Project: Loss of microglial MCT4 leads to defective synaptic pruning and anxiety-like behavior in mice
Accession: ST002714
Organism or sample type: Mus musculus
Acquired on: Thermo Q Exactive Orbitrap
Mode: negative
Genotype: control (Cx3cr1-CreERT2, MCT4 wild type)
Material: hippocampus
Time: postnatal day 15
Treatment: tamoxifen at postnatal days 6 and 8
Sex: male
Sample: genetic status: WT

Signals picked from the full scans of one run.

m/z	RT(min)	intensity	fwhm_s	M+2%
404.328	3.07	3.7e3	4	-
392.308	3.08	4.6e4	79	-
121.028	3.08	4.4e4	11	-
180.033	3.08	2.7e4	19	-
588.341	3.08	1.2e4	3	-
441.262	3.08	1.0e4	4	-
736.492	3.08	9.6e3	15	-
618.484	3.08	9.3e3	30	-
792.552	3.08	8.1e3	25	-
257.103	3.08	7.1e3	21	-
237.098	3.08	7.1e3	23	-
642.573	3.08	6.4e3	6	-
704.567	3.08	6.1e3	13	-
307.194	3.08	6.0e3	7	-
539.325	3.08	5.9e3	3	-
229.108	3.08	5.7e3	15	-
611.329	3.08	5.5e3	9	-
369.267	3.08	4.8e3	9	-
267.143	3.08	4.6e3	4	-
136.990	3.08	4.5e3	7	-
297.243	3.08	4.2e3	3	-
390.285	3.08	9.7e3	14	-
110.974	3.08	6.5e3	6	-
99.044	3.08	6.5e3	5	-
132.953	3.08	6.5e3	26	-
191.057	3.08	6.2e3	3	-
213.076	3.08	6.0e3	23	-
94.924	3.08	6.0e3	6	-
239.092	3.08	5.4e3	7	-
214.036	3.08	5.3e3	5	-
227.092	3.08	5.1e3	10	-
149.082	3.08	5.0e3	4	-
269.248	3.09	8.7e4	3	-
169.086	3.14	4.0e3	6	-
100.998	3.14	7.7e4	10	-
103.016	3.14	3.6e4	3	-
106.036	3.14	2.5e4	8	-
109.998	3.14	1.2e4	13	-
125.899	3.14	1.0e4	10	-
139.025	3.14	7.8e3	9	-
93.044	3.14	6.9e3	3	-
100.002	3.14	6.7e3	5	-
204.088	3.14	6.7e3	15	-
390.291	3.14	5.8e3	5	-
92.926	3.15	9.5e3	2	-
112.998	3.15	8.4e3	13	-
134.864	3.15	6.2e3	4	-
273.134	3.15	6.0e3	45	-
127.896	3.15	5.2e3	7	-
417.322	3.16	5.9e4	2	-
393.277	3.16	3.2e4	2	-
333.280	3.17	1.8e4	3	-
211.037	3.17	1.0e4	10	-
210.041	3.17	8.3e3	17	-
188.020	3.17	7.3e3	12	-
269.248	3.18	9.5e4	2	-
128.011	3.18	2.6e4	4	-
184.025	3.18	2.0e4	6	-
158.010	3.18	1.9e4	5	-
156.007	3.18	6.4e3	7	-
814.539	3.18	1.6e4	20	-
157.086	3.19	5.2e3	3	-
121.028	3.20	4.9e4	15	-
158.054	3.20	1.4e4	11	-
120.043	3.20	1.3e4	13	-
216.088	3.20	1.2e4	9	-
229.084	3.20	1.1e4	11	-
155.023	3.20	1.1e4	13	-
236.096	3.20	1.1e4	30	-
173.065	3.20	1.0e4	8	-
362.286	3.20	9.8e3	20	-
145.038	3.20	9.6e3	13	-
222.053	3.20	9.4e3	6	-
255.087	3.20	8.6e3	5	-
174.030	3.20	8.4e3	16	-
170.010	3.20	8.3e3	12	-
236.069	3.20	8.2e3	9	-
241.084	3.20	8.1e3	10	-
223.037	3.20	8.1e3	4	-
215.068	3.20	7.6e3	17	-
191.057	3.20	7.5e3	9	-
237.053	3.20	7.3e3	14	-
170.035	3.20	6.9e3	7	-
172.038	3.20	6.7e3	8	-
158.022	3.20	6.7e3	5	-
200.020	3.20	6.6e3	7	-
451.324	3.20	6.6e3	16	-
224.057	3.20	6.3e3	5	-
254.116	3.20	5.7e3	4	-
118.003	3.21	8.3e4	10	-
159.030	3.21	7.8e4	11	-
132.019	3.21	6.6e4	9	-
133.014	3.21	6.5e4	7	-
161.046	3.21	5.7e4	10	-
144.019	3.21	5.2e4	5	-
156.030	3.21	4.9e4	9	-
119.024	3.21	4.8e4	6	-
107.011	3.21	3.9e4	7	-
168.030	3.21	3.5e4	5	-
169.051	3.21	3.2e4	10	-
109.003	3.21	3.2e4	7	-
163.025	3.21	3.1e4	11	-
172.025	3.21	2.9e4	5	-
171.030	3.21	2.9e4	5	-
138.030	3.21	2.8e4	7	-
121.014	3.21	2.7e4	10	-
123.019	3.21	2.5e4	7	-
197.057	3.21	2.3e4	10	-
133.998	3.21	2.2e4	7	-
132.030	3.21	2.2e4	6	-
167.035	3.21	2.1e4	6	-
131.011	3.21	2.1e4	6	-
200.057	3.21	2.0e4	10	-
175.025	3.21	1.9e4	7	-
148.014	3.21	1.8e4	7	-
164.045	3.21	1.6e4	9	-
161.009	3.21	1.5e4	6	-
160.014	3.21	1.5e4	10	-
154.027	3.21	1.4e4	8	-
132.006	3.21	1.3e4	12	-
199.036	3.21	1.3e4	4	-
125.034	3.21	1.3e4	11	-
190.036	3.21	1.2e4	8	-
202.036	3.21	1.2e4	13	-
187.025	3.21	1.2e4	9	-
176.057	3.21	1.1e4	10	-
179.056	3.21	1.0e4	10	-
107.995	3.21	1.0e4	13	-
228.088	3.21	9.8e3	8	-
226.073	3.21	9.6e3	5	-
160.038	3.21	9.2e3	12	-
169.026	3.21	8.8e3	5	-
156.019	3.21	8.7e3	10	-
235.073	3.21	8.7e3	7	-
204.052	3.21	8.4e3	22	-
154.040	3.21	8.2e3	14	-
187.036	3.21	7.8e3	5	-
216.052	3.21	7.3e3	10	-
239.068	3.21	7.1e3	11	-
214.036	3.21	6.9e3	3	-
224.068	3.21	6.8e3	12	-
173.009	3.21	6.4e3	4	-
92.013	3.21	6.3e3	6	-
94.003	3.22	5.8e4	10	-
102.008	3.22	4.6e4	10	-
65.997	3.22	4.0e4	10	-
103.016	3.22	3.8e4	8	-
121.998	3.22	2.8e4	10	-
105.008	3.22	9.6e3	7	-
369.258	3.22	6.8e3	14	-
359.295	3.23	2.0e4	2	-
116.971	3.25	6.7e3	21	-
242.985	3.25	6.4e3	12	-
110.043	3.25	5.7e3	6	-
128.011	3.26	2.4e4	3	-
93.019	3.26	2.0e4	10	-
94.040	3.26	1.9e4	36	-
197.046	3.26	9.8e3	13	-
129.044	3.26	8.6e3	11	-
201.052	3.26	8.2e3	12	-
133.027	3.26	7.8e3	11	-
131.060	3.26	6.9e3	12	-
106.027	3.26	6.7e3	5	-
222.078	3.26	6.0e3	8	-
104.024	3.27	9.1e4	10	-
66.008	3.27	6.1e4	10	-
97.003	3.27	6.0e4	10	-
95.024	3.27	5.5e4	11	-
80.000	3.27	5.4e4	10	-
89.013	3.27	5.3e4	11	-
149.046	3.27	4.6e4	35	-
82.028	3.27	4.5e4	9	-
150.066	3.27	3.3e4	13	-
106.043	3.27	3.2e4	9	-
134.071	3.27	2.3e4	12	-
79.029	3.27	2.2e4	11	-
98.034	3.27	2.1e4	4	-
98.011	3.27	2.0e4	4	-
92.032	3.27	9.2e3	31	-
115.029	3.27	8.5e3	12	-
191.093	3.27	8.2e3	9	-
100.003	3.27	7.7e3	5	-
174.066	3.27	7.1e3	7	-
94.011	3.27	7.0e3	10	-
151.061	3.27	6.9e3	8	-
228.100	3.27	6.7e3	3	-
108.032	3.27	6.6e3	9	-
149.082	3.27	6.2e3	10	-
176.093	3.27	6.1e3	5	-
298.156	3.27	5.9e3	4	-
186.078	3.28	8.4e4	11	-
106.036	3.28	4.0e4	8	-
180.033	3.28	3.4e4	18	-
134.058	3.28	1.8e4	11	-
266.151	3.28	1.5e4	25	-
116.933	3.28	1.3e4	10	-
125.899	3.28	1.2e4	8	-
204.088	3.28	1.0e4	9	-
768.545	3.28	8.0e3	14	-
117.044	3.28	7.4e3	4	-
